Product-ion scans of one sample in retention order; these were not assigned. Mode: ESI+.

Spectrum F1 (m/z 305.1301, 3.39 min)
m/z,norm. int.
204.083,4
206.088,5
217.086,6
219.103,3
232.103,5
243.097,4
259.127,3
261.067,5
261.104,8
262.112,5
263.117,3
275.081,5
275.122,10
277.134,5
287.121,5
290.105,6
303.114,25
305.130,100

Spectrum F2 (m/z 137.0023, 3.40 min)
m/z,norm. int.
76.997,4
77.988,27
78.993,7
86.004,34
86.992,96
87.090,7
87.989,9
90.001,9
95.009,97
95.998,100
97.002,8
104.014,61
105.008,4
107.990,6
116.007,22

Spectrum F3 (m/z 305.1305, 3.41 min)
m/z,norm. int.
91.056,4
105.070,8
167.075,5
193.039,15
207.053,5
219.091,5
230.089,5
231.093,7
235.029,5
247.119,5
253.039,5
261.069,5
275.117,12
277.135,7
285.098,6
290.109,11
303.114,18
305.129,100

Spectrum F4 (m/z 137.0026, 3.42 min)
m/z,norm. int.
73.981,5
77.988,43
86.004,41
86.993,55
87.926,6
90.000,4
95.009,89
95.998,100
97.003,5
99.008,5
104.014,52
116.007,14
125.009,6

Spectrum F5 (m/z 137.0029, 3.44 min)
m/z,norm. int.
76.997,4
77.988,29
78.992,10
86.003,31
86.969,5
86.993,100
87.930,7
87.989,6
95.008,92
95.998,65
97.002,13
104.015,62
107.007,5
116.006,13
120.964,8
125.011,15

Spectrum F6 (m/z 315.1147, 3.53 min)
m/z,norm. int.
115.055,4
130.066,5
172.041,4
241.091,16
242.096,14
243.099,4
254.100,5
267.094,3
269.108,15
270.094,17
271.090,3
272.098,4
279.093,9
287.083,3
287.112,4
297.105,15
298.088,5
315.114,100

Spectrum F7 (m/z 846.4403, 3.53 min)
m/z,norm. int.
99.042,5
107.085,13
119.086,100
120.091,13
129.055,10
135.080,61
136.085,8
151.099,5
173.095,5
217.025,5
279.010,5
281.137,14
315.113,11
415.149,5
415.213,43
416.211,12
432.257,11
597.199,4

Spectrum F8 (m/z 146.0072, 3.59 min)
m/z,norm. int.
77.987,20
80.995,11
86.003,18
86.994,25
87.926,13
90.948,25
95.009,100
95.998,55
99.008,10
104.014,93
106.927,16
106.999,15
108.956,17
116.911,16
118.929,12
134.920,19
135.914,10
136.917,22

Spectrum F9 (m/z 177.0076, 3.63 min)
m/z,norm. int.
76.997,6
79.024,5
86.003,39
86.992,14
87.995,10
91.053,12
95.009,100
96.005,49
97.003,13
102.954,7
104.014,48
105.014,13
116.006,31
117.003,10
118.000,8
126.009,7
146.008,7
147.004,11

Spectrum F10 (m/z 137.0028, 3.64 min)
m/z,norm. int.
76.065,4
76.996,11
77.988,17
86.002,25
86.993,53
95.009,100
95.123,4
95.999,47
97.002,11
103.990,5
104.014,37
105.009,5
107.001,6
116.006,5

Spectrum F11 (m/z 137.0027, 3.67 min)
m/z,norm. int.
74.011,6
76.999,5
77.986,20
86.002,22
86.993,82
87.929,5
87.996,6
88.027,6
95.008,100
96.000,59
97.000,11
104.014,54
116.005,17

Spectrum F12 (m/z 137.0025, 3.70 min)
m/z,norm. int.
76.992,5
77.988,14
78.994,7
86.004,49
86.994,100
87.929,6
89.984,4
95.009,77
95.996,65
104.000,13
104.017,21
105.017,9
106.998,8
116.005,40
118.946,7
129.004,6

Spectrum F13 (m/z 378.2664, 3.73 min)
m/z,norm. int.
74.059,14
79.052,23
81.067,13
122.059,24
124.040,100
125.044,17
132.047,11
150.058,57
151.056,17
157.108,12
218.099,23
239.139,10
260.099,13
273.147,19
291.249,10
318.243,23
327.136,10
342.247,16

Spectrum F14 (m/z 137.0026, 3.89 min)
m/z,norm. int.
73.984,6
77.965,5
77.986,21
79.017,4
85.989,8
86.004,17
86.993,68
87.993,4
90.946,5
95.008,100
95.041,9
95.998,81
96.988,6
97.009,12
98.022,5
99.004,6
104.014,47
116.005,10

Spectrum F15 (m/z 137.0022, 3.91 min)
m/z,norm. int.
76.994,13
77.945,4
77.987,26
86.002,21
86.993,27
87.999,11
91.985,5
95.010,100
95.999,79
97.004,16
99.004,5
104.015,37
109.987,4
116.008,9
125.009,5

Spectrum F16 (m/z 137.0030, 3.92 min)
m/z,norm. int.
74.971,5
76.997,9
77.948,6
82.984,7
86.002,47
86.992,84
87.995,17
95.011,90
95.981,15
95.999,84
102.951,4
104.013,100
104.996,8
108.014,7
116.005,18
118.995,7

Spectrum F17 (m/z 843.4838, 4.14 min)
m/z,norm. int.
341.207,2
367.170,2
469.294,1
471.352,2
499.304,7
500.309,1
501.332,2
572.333,1
599.362,3
627.351,4
657.402,2
713.433,5
741.427,3
757.399,1
757.439,2
824.566,2
825.468,2
843.488,100

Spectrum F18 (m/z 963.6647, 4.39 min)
m/z,norm. int.
493.332,12
511.343,100
512.345,27
513.348,4
963.670,8

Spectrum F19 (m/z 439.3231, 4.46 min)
m/z,norm. int.
93.071,9
107.088,24
109.096,10
119.087,11
139.078,8
147.120,9
159.085,7
159.117,8
172.088,7
191.045,7
199.150,6
202.166,9
245.153,19
267.176,8
285.205,7
303.773,8
411.331,7
439.326,100

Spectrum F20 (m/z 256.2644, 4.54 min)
m/z,norm. int.
79.023,17
102.088,5
117.945,4
133.958,3
144.139,4
148.953,6
190.003,7
195.926,4
196.957,5
256.265,100

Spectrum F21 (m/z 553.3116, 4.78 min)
m/z,norm. int.
79.020,5
223.063,5
251.048,100
252.049,7
307.109,47
308.112,6
355.075,5
363.171,84
364.179,22
384.205,5
419.236,75
420.238,7
475.299,48
476.304,9

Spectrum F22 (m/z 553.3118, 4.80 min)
m/z,norm. int.
79.021,9
91.060,6
147.112,7
225.043,12
251.048,100
252.052,12
299.061,8
307.111,64
308.110,9
309.115,4
363.110,5
363.172,87
364.177,13
419.235,69
420.239,17
475.297,27
476.295,6

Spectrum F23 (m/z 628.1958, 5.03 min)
m/z,norm. int.
73.046,23
91.057,20
167.057,18
223.064,50
225.043,83
226.045,15
281.052,12
285.011,54
299.062,87
300.063,19
355.071,100
356.072,31
359.030,28
371.102,73
372.103,13
373.091,11
429.094,18
445.124,13

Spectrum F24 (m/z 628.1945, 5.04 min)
m/z,norm. int.
73.046,27
91.057,33
167.056,14
223.064,54
225.044,100
226.043,14
281.053,13
283.033,16
285.010,62
286.011,14
299.062,91
300.063,14
355.071,100
356.071,21
359.030,24
371.104,48
372.105,14
429.090,13

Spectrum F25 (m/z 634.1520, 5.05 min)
m/z,norm. int.
79.018,2
105.054,2
161.124,2
227.011,2
228.053,4
229.037,2
245.220,2
283.200,2
287.009,2
316.890,2
324.211,2
343.017,2
347.160,3
360.065,3
375.093,5
420.888,2
619.555,2
634.154,100

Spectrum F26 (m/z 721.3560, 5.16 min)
m/z,norm. int.
79.053,1
285.164,1
314.885,1
561.280,1
587.282,2
588.287,1
704.395,1
709.929,1
721.359,100

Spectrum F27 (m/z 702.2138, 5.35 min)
m/z,norm. int.
73.046,30
91.057,33
167.056,26
223.063,46
225.044,86
281.052,14
285.009,50
297.082,20
299.062,100
300.063,22
355.070,89
356.072,22
359.030,40
360.031,14
371.104,65
372.102,18
429.089,38
445.120,15

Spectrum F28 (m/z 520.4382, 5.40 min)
m/z,norm. int.
254.285,100
255.287,12
270.280,43
271.287,6
520.438,46

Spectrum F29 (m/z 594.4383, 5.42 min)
m/z,norm. int.
82.031,9
83.047,30
97.068,7
105.070,9
124.041,6
127.863,8
268.297,9
282.313,8
298.307,73
309.322,18
310.310,48
311.318,19
327.348,10
360.333,8
450.358,21
557.404,8
558.443,7
594.439,100

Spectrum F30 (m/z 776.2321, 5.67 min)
m/z,norm. int.
73.046,16
91.057,33
167.057,30
223.065,41
225.044,62
226.043,15
281.052,15
285.010,61
299.062,100
300.060,14
355.071,83
356.074,27
357.071,14
359.030,34
371.104,50
372.101,14
429.089,25
445.122,16

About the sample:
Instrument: Maxis II HD Bruker q-TOF
Preparation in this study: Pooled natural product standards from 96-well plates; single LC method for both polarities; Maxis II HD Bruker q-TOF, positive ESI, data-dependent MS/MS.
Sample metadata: run type: standard
Dataset: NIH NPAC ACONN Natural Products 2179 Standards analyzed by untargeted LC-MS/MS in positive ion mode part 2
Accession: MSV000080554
